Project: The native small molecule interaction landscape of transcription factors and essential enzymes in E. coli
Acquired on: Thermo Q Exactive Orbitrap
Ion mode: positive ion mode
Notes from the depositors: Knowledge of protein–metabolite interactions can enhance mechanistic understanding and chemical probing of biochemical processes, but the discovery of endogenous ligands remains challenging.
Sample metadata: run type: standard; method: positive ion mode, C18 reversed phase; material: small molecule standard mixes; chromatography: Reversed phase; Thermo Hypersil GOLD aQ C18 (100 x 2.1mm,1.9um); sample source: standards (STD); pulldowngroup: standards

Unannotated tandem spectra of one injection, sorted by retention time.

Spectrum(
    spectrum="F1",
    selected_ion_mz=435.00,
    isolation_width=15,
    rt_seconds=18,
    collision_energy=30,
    masses=[51.941,52.500,55.935,70.881,71.086,87.604,89.464,107.181,119.827,125.147,238.588,254.886,308.808,309.818,318.787,336.802,395.819],
    heights=[100,22,28,26,26,26,27,25,26,30,29,28,30,37,27,58,33]
)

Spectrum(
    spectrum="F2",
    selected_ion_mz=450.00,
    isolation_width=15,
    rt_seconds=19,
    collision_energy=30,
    masses=[51.941,55.935,57.071,71.086,149.023,226.892,238.629,287.833,314.817,318.794,336.803,362.799,386.797,414.789,415.789,418.786,424.777,426.774],
    heights=[41,25,16,23,95,18,15,17,20,16,51,46,24,29,16,16,100,20]
)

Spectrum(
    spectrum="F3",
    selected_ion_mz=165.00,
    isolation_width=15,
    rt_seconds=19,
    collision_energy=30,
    masses=[55.935,56.943,72.938,90.948,104.964,105.935,108.958,116.966,118.943,122.974,123.945,130.981,132.958,134.974,136.953,144.997,150.969,159.013],
    heights=[34,32,64,100,27,32,37,26,21,25,56,36,59,21,39,18,32,45]
)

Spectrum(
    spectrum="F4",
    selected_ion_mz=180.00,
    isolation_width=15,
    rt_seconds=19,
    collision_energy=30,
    masses=[51.941,61.011,67.936,72.938,79.022,90.948,102.948,114.948,119.951,132.959,134.956,136.953,150.951,152.966,159.013,163.977,168.961,177.956],
    heights=[41,26,26,40,47,50,37,27,37,84,63,23,100,61,30,48,50,56]
)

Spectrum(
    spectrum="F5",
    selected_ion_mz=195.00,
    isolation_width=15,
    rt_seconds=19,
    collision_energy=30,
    masses=[51.941,67.936,72.938,89.060,90.948,102.948,132.959,145.967,150.951,159.013,163.977,174.985,177.956,181.987,184.969,186.936,189.000,191.972],
    heights=[26,23,20,48,30,23,36,36,21,18,57,18,100,20,29,18,22,30]
)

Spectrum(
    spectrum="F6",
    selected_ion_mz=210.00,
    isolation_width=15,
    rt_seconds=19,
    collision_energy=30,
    masses=[51.941,55.935,67.936,72.938,90.948,99.044,102.948,116.963,132.959,134.974,141.000,163.977,177.956,179.000,186.948,196.933,201.923,203.017],
    heights=[32,26,15,33,29,21,14,16,27,18,20,14,16,35,23,100,15,16]
)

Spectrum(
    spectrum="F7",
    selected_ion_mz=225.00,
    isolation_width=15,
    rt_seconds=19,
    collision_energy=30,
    masses=[51.941,55.935,72.938,84.960,90.948,93.070,165.054,192.910,196.933,208.883,210.921,218.869,220.884,222.932,222.961,223.931,224.128,224.927],
    heights=[8,4,7,11,5,7,4,6,23,6,5,5,9,6,7,4,10,100]
)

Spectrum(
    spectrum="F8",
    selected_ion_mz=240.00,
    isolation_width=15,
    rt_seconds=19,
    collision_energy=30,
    masses=[51.941,55.935,72.938,90.948,180.888,196.932,197.890,198.898,206.888,208.883,215.901,218.868,220.921,224.898,224.927,225.899,226.893,236.878],
    heights=[3,4,4,3,12,3,6,4,3,25,9,3,3,13,13,7,100,9]
)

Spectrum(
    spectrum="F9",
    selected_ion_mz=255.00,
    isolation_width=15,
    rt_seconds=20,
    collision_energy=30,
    masses=[51.941,55.935,57.936,72.938,90.948,197.891,208.883,209.892,215.902,218.868,220.885,224.898,224.927,226.894,227.895,244.859,244.888,253.880],
    heights=[76,57,38,70,45,36,67,45,59,82,55,36,100,61,41,46,41,97]
)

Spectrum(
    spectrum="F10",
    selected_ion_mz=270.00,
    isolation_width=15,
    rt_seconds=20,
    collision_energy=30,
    masses=[51.941,55.935,72.938,90.948,180.888,197.891,208.883,215.901,218.868,219.875,224.899,224.926,226.893,236.878,253.880,254.888,264.872,264.913],
    heights=[16,11,11,7,16,13,42,15,21,12,11,10,100,22,16,32,29,7]
)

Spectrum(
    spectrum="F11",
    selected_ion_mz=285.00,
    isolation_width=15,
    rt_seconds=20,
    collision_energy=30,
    masses=[51.941,55.935,72.938,180.888,208.883,209.892,218.868,219.875,224.927,226.894,236.878,253.881,254.889,264.873,274.910,282.882,283.262,284.892],
    heights=[36,21,31,21,54,21,49,36,23,100,30,33,38,50,45,52,23,25]
)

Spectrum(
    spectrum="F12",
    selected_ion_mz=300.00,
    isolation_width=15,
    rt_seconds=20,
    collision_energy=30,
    masses=[51.941,55.935,72.938,180.888,208.883,215.901,218.868,219.874,224.927,225.886,226.893,236.878,254.888,264.873,274.910,282.882,284.894,295.892],
    heights=[43,15,16,17,59,17,46,27,17,15,100,35,26,45,20,33,18,21]
)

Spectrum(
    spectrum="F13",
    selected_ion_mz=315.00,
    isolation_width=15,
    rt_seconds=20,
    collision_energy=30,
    masses=[51.941,72.938,77.042,91.058,93.037,208.883,218.868,224.927,226.894,254.888,264.873,282.883,287.831,298.824,302.818,308.807,308.903,314.818],
    heights=[50,34,36,34,37,57,29,25,100,45,25,23,28,25,31,57,32,45]
)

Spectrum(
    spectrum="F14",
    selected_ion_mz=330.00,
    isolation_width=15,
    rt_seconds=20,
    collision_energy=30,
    masses=[51.941,77.042,91.058,93.037,98.984,196.932,196.956,208.883,224.928,226.893,264.872,282.883,286.872,296.857,297.816,308.857,314.867,329.323],
    heights=[29,24,29,51,16,17,23,20,28,36,26,24,35,33,22,28,100,33]
)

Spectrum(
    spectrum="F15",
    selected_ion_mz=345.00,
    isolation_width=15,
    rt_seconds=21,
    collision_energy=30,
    masses=[51.941,59.032,61.011,73.048,75.027,77.042,79.021,91.058,93.037,97.102,105.073,136.062,226.895,297.816,329.323,330.326,330.913,343.338],
    heights=[15,14,18,13,27,74,18,68,92,11,25,13,11,16,100,30,13,12]
)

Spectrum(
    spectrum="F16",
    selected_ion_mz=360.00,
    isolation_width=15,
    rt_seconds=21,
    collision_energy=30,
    masses=[51.941,55.935,197.891,226.894,285.817,287.831,297.817,301.811,308.808,314.818,314.868,318.792,326.818,330.814,334.808,336.802,352.851,354.813],
    heights=[40,24,20,33,23,28,25,20,26,23,33,32,22,20,24,100,38,23]
)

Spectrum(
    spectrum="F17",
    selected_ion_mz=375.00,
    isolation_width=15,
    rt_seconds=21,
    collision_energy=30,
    masses=[51.941,55.935,91.058,208.883,225.885,226.893,258.902,264.872,282.884,296.857,297.817,308.857,314.868,331.870,336.803,352.847,355.869,370.854],
    heights=[36,21,31,17,17,36,21,24,18,31,17,22,60,22,19,100,18,18]
)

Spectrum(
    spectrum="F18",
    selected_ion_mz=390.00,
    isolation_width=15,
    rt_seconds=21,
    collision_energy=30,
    masses=[51.941,55.935,57.071,57.936,71.086,91.762,149.023,150.027,167.034,224.927,258.903,282.883,308.809,326.820,336.803,374.834,384.825,388.885],
    heights=[17,6,14,7,16,9,100,8,15,8,6,6,9,7,13,8,6,6]
)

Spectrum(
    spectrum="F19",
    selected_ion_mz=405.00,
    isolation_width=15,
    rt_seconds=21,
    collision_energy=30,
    masses=[51.941,62.024,208.884,216.891,226.893,236.878,244.887,254.888,264.872,282.884,287.833,297.817,308.808,314.819,326.818,336.802,344.812,362.820],
    heights=[32,24,68,23,100,24,23,41,38,41,23,23,42,28,24,97,23,39]
)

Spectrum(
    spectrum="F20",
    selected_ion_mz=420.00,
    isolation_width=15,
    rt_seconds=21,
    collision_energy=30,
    masses=[51.941,57.071,71.086,72.090,85.102,127.148,149.023,150.027,208.883,226.893,282.883,293.176,308.808,336.803,387.824,401.830,410.275,411.806],
    heights=[16,43,97,7,64,18,100,10,7,13,7,8,10,13,6,6,6,7]
)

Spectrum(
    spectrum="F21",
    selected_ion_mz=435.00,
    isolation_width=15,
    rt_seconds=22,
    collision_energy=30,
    masses=[51.657,51.941,53.392,57.935,65.085,71.845,77.517,98.985,106.105,155.772,200.865,208.881,226.895,289.407,336.805,354.814,392.815],
    heights=[28,100,24,43,30,30,30,42,33,29,30,34,74,29,46,35,31]
)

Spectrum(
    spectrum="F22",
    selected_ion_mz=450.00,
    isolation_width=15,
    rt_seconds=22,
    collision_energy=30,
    masses=[51.941,57.071,71.086,85.102,149.023,167.033,186.638,194.878,226.893,233.384,234.140,308.808,318.792,336.803,354.818,362.794,375.291,424.775],
    heights=[23,26,19,23,100,14,12,14,30,12,13,12,15,43,13,22,13,50]
)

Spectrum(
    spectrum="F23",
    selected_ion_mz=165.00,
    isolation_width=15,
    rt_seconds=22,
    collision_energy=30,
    masses=[55.935,56.943,72.938,90.948,104.964,105.935,108.958,116.966,118.943,122.974,123.945,130.981,132.958,134.974,136.953,144.997,150.969,159.013],
    heights=[38,28,64,100,29,33,38,29,21,26,61,41,59,22,39,25,36,54]
)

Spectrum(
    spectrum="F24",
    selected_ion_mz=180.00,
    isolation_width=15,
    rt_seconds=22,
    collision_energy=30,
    masses=[51.941,61.011,67.936,72.938,79.022,90.948,102.948,114.948,119.951,132.959,134.956,136.953,150.951,152.967,159.013,163.977,168.961,177.956],
    heights=[47,29,26,36,38,49,37,24,44,86,59,21,100,56,33,56,50,62]
)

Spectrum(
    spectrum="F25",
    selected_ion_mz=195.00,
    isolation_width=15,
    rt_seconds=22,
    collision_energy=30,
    masses=[51.941,67.935,72.938,89.060,90.948,102.948,119.951,132.959,145.967,150.951,163.977,168.974,174.985,177.956,181.988,184.969,189.000,191.972],
    heights=[20,17,17,49,25,24,21,40,30,25,68,19,20,100,21,31,31,33]
)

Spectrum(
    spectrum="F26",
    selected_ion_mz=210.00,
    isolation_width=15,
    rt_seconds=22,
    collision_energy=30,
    masses=[51.941,55.935,72.938,90.948,95.049,99.044,102.948,116.963,132.958,134.974,141.000,163.977,177.956,179.000,186.950,196.933,201.922,203.016],
    heights=[28,26,33,34,16,25,18,14,31,16,21,17,17,39,17,100,17,17]
)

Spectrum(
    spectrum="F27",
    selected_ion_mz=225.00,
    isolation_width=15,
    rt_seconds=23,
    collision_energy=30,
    masses=[51.941,55.935,72.938,84.960,90.948,93.070,95.050,165.054,192.911,196.933,208.883,210.921,218.868,220.885,222.932,222.959,224.128,224.927],
    heights=[7,4,6,10,6,5,5,4,7,20,6,5,4,9,6,5,13,100]
)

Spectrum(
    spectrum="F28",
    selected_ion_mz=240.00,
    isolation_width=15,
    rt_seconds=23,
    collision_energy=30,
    masses=[51.941,55.935,72.938,90.948,180.888,196.932,197.890,198.898,202.911,206.888,208.883,215.901,220.922,224.898,224.927,225.899,226.893,236.878],
    heights=[4,5,6,4,13,4,7,4,4,4,26,9,4,12,18,7,100,9]
)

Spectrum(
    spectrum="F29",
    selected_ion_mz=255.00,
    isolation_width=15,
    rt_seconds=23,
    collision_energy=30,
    masses=[51.941,55.935,72.938,90.948,202.912,208.883,209.891,215.902,218.868,220.885,220.921,224.899,224.928,226.894,236.878,244.860,248.878,253.880],
    heights=[77,52,62,38,36,67,35,55,69,42,33,37,100,57,33,37,34,76]
)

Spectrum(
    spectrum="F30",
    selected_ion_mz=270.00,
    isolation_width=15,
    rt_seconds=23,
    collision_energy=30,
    masses=[51.941,55.935,72.938,180.888,197.891,208.883,209.892,215.902,218.868,219.875,224.899,224.927,226.893,236.878,253.880,254.888,264.873,264.913],
    heights=[22,15,13,18,13,49,9,17,24,14,11,16,100,25,23,35,28,12]
)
